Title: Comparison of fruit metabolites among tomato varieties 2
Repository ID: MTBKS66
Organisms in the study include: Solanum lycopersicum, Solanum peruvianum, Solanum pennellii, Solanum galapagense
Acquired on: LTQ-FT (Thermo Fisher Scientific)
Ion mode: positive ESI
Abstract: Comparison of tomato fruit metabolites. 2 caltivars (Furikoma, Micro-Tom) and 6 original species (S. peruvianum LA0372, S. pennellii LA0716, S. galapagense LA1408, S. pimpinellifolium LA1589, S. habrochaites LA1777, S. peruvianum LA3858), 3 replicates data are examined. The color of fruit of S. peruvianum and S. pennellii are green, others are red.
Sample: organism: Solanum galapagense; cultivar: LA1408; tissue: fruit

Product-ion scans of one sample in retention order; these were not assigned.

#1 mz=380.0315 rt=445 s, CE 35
mz,intensity
311.981,100

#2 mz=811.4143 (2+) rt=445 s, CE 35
mz,intensity
736.939,100
680.404,43
788.493,22
723.036,13
1165.498,13
666.290,10
1222.622,7
793.707,7
1066.509,6
1164.514,5
727.960,5
737.966,5
666.923,4
1166.509,4

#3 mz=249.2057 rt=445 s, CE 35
mz,intensity
173.001,100
115.121,29
117.110,14
231.090,10
174.927,7
101.069,7

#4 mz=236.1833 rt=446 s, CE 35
mz,intensity
166.172,100
218.081,55
207.955,21
175.945,20
190.162,17
180.020,10
200.162,9
80.984,7
178.119,6
151.092,6
178.948,5
227.216,5
227.895,3
117.929,3

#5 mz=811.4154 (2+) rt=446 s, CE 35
mz,intensity
736.788,100
680.419,53
737.470,40
788.530,25
1165.542,20
666.214,16
722.803,13
1066.508,12
794.005,9
679.818,8
1164.541,8
1222.527,8
1166.419,7
727.731,5

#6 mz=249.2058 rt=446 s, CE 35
mz,intensity
173.095,100
115.094,33
117.100,13
175.069,7
230.949,7
100.965,6

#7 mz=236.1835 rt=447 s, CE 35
mz,intensity
166.161,100
218.069,39
190.027,28
175.948,14
151.175,11
179.120,7
207.973,7
82.013,4
178.219,4
172.072,3
109.007,3
221.084,3
200.193,2

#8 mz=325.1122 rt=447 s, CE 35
mz,intensity
268.191,100
269.200,34
288.936,16
271.088,5
162.977,3
307.153,3
211.994,3
282.131,2
258.857,2

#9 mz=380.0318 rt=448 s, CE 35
mz,intensity
311.904,100

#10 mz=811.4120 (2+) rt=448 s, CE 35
mz,intensity
736.773,100
680.250,48
737.503,40
1165.523,21
722.741,16
681.013,15
788.249,14
789.013,13
793.731,12
666.245,12
1066.503,9
1164.518,9
1166.595,8
1222.494,8

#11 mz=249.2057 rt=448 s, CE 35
mz,intensity
173.087,100
115.073,35
117.010,13
230.962,9
101.103,7
175.009,7

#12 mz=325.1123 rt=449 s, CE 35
mz,intensity
268.150,100
269.174,43
288.933,16
307.011,5
271.054,4
162.963,3
212.080,3
127.120,2
258.863,2
288.140,2
145.107,2

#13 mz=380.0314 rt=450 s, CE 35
mz,intensity
311.945,100

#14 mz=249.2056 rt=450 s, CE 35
mz,intensity
173.033,100
117.135,13
175.042,11
231.061,8
101.087,4
189.121,3

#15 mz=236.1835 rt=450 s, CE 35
mz,intensity
86.115,100
166.183,5

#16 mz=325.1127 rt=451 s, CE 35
mz,intensity
268.202,100
269.180,30
288.897,15
271.106,5
212.088,3

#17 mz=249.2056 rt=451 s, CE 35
mz,intensity
173.193,100
115.001,33
117.005,16
175.056,8
231.147,7

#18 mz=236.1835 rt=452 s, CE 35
mz,intensity
166.046,100
218.088,27
180.041,20
190.185,20
176.050,16
208.080,15
171.823,9
178.183,7
151.100,6
130.132,5
162.147,3
218.891,2

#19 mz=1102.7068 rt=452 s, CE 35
mz,intensity
666.261,100
665.295,58
1084.508,40
1044.486,24
648.381,22
647.260,20
486.274,18
485.370,16
339.190,9
608.299,9
875.365,8
971.260,8
893.421,7
892.328,7

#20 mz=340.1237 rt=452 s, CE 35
mz,intensity
322.006,100
174.993,54
188.987,34
304.711,20
287.009,15
157.093,8
171.030,8
308.012,6
178.182,3
286.252,3
160.046,3
177.017,3
268.991,2
323.147,2

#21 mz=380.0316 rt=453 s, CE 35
mz,intensity
311.972,100

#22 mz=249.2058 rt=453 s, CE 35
mz,intensity
173.015,100
115.024,36
117.097,14
231.139,8
101.039,6
175.170,6

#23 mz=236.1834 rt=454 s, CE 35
mz,intensity
87.123,100
166.201,12
218.053,3
207.901,3

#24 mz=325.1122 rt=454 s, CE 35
mz,intensity
268.227,100
269.189,33
288.971,19
271.052,5
162.999,3
212.225,3
307.047,2
288.146,2
145.117,2
282.122,2

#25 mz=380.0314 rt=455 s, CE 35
mz,intensity
311.943,100

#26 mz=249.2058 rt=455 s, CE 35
mz,intensity
173.037,100
114.976,31
117.094,12
175.065,9
231.110,6
101.068,5

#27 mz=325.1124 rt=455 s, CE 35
mz,intensity
268.196,100
269.170,29
288.866,21
271.047,5
163.067,3
212.131,3
307.050,3
145.085,2
253.141,2

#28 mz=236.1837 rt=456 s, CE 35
mz,intensity
86.102,100
87.109,60
166.105,7

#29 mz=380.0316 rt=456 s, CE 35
mz,intensity
311.915,100

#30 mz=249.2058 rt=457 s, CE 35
mz,intensity
172.999,100
117.106,12
231.033,9
175.147,7
101.012,7
189.135,3
133.062,2

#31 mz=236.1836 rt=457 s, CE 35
mz,intensity
166.204,100
218.112,19
190.093,15
208.132,12
151.097,12
219.059,10
176.086,8
180.216,7
207.203,4
221.066,3
200.062,3
172.060,2
192.017,2

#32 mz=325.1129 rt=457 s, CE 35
mz,intensity
268.121,100
269.175,29
288.843,18
270.986,4
306.992,3
212.178,2
258.721,2

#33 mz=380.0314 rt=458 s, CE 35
mz,intensity
311.930,100

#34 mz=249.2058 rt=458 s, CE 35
mz,intensity
173.049,100
115.053,28
117.131,12
175.043,8
101.127,7
231.117,7

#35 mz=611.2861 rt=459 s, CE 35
mz,intensity
450.247,100
399.332,75
398.264,62
449.284,62
579.197,46
397.241,33
448.320,17
438.175,16
195.090,13
370.271,10
366.366,9
437.168,9
369.206,8
367.258,8

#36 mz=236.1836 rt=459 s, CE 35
mz,intensity
166.180,100
179.851,26
176.068,21
218.024,21
208.000,17
190.122,13
218.995,6
177.104,5
151.176,5
168.212,3

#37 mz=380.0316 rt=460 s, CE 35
mz,intensity
311.904,100

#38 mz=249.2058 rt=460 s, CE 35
mz,intensity
173.202,100
115.057,35
117.125,14
231.151,14
175.060,10
193.181,5
101.047,5
203.166,4
189.109,3
213.231,3
133.096,2
159.155,2
218.970,2

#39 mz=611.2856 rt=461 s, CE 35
mz,intensity
450.226,100
399.264,94
449.264,65
398.258,63
579.303,48
397.216,34
448.271,22
195.175,11
437.276,11
367.250,11
438.277,10
366.170,9
369.281,8
196.196,8

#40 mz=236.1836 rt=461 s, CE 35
mz,intensity
166.156,100
190.136,24
217.971,22
180.043,13
208.088,11
176.135,11
81.063,7
151.139,3
158.889,3
218.868,3

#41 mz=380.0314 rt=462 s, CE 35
mz,intensity
311.942,100

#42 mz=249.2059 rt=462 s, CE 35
mz,intensity
173.014,100
117.129,11
174.883,9
230.938,7
101.059,6

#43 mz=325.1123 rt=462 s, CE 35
mz,intensity
268.195,100
269.208,32
288.761,17
271.108,5
212.114,4
162.927,3
307.015,2
258.766,2

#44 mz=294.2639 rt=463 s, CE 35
mz,intensity
249.022,100
173.012,2

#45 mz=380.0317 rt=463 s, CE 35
mz,intensity
311.957,100

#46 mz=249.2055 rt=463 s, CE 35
mz,intensity
173.008,100
117.151,11
175.052,7
231.158,6
101.117,5

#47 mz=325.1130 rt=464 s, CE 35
mz,intensity
268.210,100
269.198,26
288.812,16
271.057,4
212.122,3
162.960,3

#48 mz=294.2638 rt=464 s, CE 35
mz,intensity
249.066,100
172.991,4
198.091,3

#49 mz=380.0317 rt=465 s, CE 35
mz,intensity
311.956,100

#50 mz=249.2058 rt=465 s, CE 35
mz,intensity
173.157,100
114.999,34
117.089,12
175.038,11
230.985,10
101.046,7
189.127,2

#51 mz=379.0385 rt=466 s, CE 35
mz,intensity
311.018,100
310.139,43

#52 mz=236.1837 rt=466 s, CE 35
mz,intensity
86.117,100
166.118,6
208.116,2
190.005,2

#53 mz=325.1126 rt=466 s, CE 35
mz,intensity
268.162,100
269.252,30
288.837,22
270.984,5
212.169,3
162.947,3
307.045,2
145.007,2

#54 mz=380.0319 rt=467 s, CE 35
mz,intensity
311.928,100

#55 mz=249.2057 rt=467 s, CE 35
mz,intensity
173.095,100
117.013,14
231.000,11
175.133,7
190.968,2

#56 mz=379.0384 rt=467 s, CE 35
mz,intensity
310.976,100
309.977,31

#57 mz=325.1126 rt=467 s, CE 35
mz,intensity
268.161,100
269.160,30
288.866,14
271.057,5
288.229,3
212.125,3
162.963,3

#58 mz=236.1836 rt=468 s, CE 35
mz,intensity
217.924,100
208.128,96
180.147,37
176.041,35
190.050,22
227.063,20
178.117,20
149.890,15
81.998,13
191.142,11
177.197,11
221.053,10
156.203,8
179.114,8

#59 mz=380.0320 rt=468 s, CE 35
mz,intensity
311.963,100

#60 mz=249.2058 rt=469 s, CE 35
mz,intensity
173.094,100
115.063,30
117.076,14
231.118,7
174.920,7
100.975,6

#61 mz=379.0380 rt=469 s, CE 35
mz,intensity
311.051,100
309.981,30

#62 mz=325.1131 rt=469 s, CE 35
mz,intensity
268.138,100
269.159,37
288.934,19
271.022,6
212.224,4
288.279,3
163.009,3
282.024,3
307.084,2

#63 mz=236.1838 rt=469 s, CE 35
mz,intensity
166.182,100
190.125,20
218.039,19
208.027,17
180.175,15
175.932,11
81.004,4
178.179,3
216.135,3
120.905,3
221.218,3
226.890,3

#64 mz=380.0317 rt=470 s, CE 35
mz,intensity
311.935,100

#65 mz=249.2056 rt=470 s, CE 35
mz,intensity
173.072,100
115.051,32
117.021,12
175.129,8
101.101,7
231.126,6

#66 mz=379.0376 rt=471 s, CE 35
mz,intensity
310.980,100
310.001,30

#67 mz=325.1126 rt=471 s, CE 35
mz,intensity
268.141,100
269.217,24
288.854,15
271.085,4
212.089,3
258.853,2

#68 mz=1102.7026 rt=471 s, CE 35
mz,intensity
666.263,100
665.249,60
1084.642,34
1044.451,30
648.355,27
486.335,20
647.281,18
485.254,14
893.398,12
608.277,10
607.279,8
989.227,8
1043.843,6
892.715,6

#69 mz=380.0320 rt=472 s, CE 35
mz,intensity
311.960,100

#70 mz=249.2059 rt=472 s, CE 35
mz,intensity
173.012,100
115.105,38
117.114,13
174.969,8
231.038,7

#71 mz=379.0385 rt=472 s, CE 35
mz,intensity
310.954,100
309.926,29

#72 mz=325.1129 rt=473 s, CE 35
mz,intensity
268.180,100
269.198,25
289.036,14
270.989,4
212.129,4
163.015,3

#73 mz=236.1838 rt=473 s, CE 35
mz,intensity
86.114,100
87.101,50
166.086,7
218.089,2

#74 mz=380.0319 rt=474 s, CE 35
mz,intensity
311.953,100

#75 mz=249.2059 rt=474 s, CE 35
mz,intensity
172.987,100
115.112,33
117.063,11
230.945,7
174.975,6

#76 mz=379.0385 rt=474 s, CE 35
mz,intensity
310.935,100
309.921,29

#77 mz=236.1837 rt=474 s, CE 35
mz,intensity
166.168,100
190.063,23
218.035,22
175.971,10
109.107,10
178.070,7
193.162,5
172.118,4
191.030,4
173.182,2

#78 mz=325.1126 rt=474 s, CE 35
mz,intensity
268.159,100
269.172,35
288.884,19
271.096,6
212.146,4
258.798,3
162.993,3
306.967,3

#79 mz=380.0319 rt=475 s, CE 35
mz,intensity
311.917,100

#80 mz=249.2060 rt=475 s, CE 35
mz,intensity
173.008,100
115.078,35
117.109,14
174.957,7
101.050,6
231.008,6

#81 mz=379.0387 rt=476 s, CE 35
mz,intensity
310.922,100
309.990,30

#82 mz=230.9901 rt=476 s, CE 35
mz,intensity
213.113,100
199.217,36
185.183,33
130.159,27
214.222,21
202.969,17
156.888,15
189.083,15
114.980,15
215.051,13
143.160,13
135.138,12
183.070,11
169.068,7

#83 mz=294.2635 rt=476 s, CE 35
mz,intensity
249.161,100
173.110,2

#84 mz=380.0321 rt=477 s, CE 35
mz,intensity
311.957,100

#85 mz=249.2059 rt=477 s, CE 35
mz,intensity
173.098,100
115.051,32
117.044,12
231.028,9
175.169,8
101.132,6
189.173,3
133.150,2

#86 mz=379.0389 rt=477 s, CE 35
mz,intensity
311.041,100
309.945,31

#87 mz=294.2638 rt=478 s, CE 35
mz,intensity
249.082,100
173.098,2

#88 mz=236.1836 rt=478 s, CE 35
mz,intensity
166.090,100
218.073,17
208.071,17
190.121,16
180.174,16
176.028,10
151.181,9
179.120,9
150.145,4
173.045,3
147.075,3

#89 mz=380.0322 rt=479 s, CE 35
mz,intensity
311.988,100

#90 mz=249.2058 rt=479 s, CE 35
mz,intensity
173.037,100
115.009,32
117.124,11
175.101,8
231.105,7
101.137,6

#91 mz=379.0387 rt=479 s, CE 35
mz,intensity
310.964,100
309.970,32
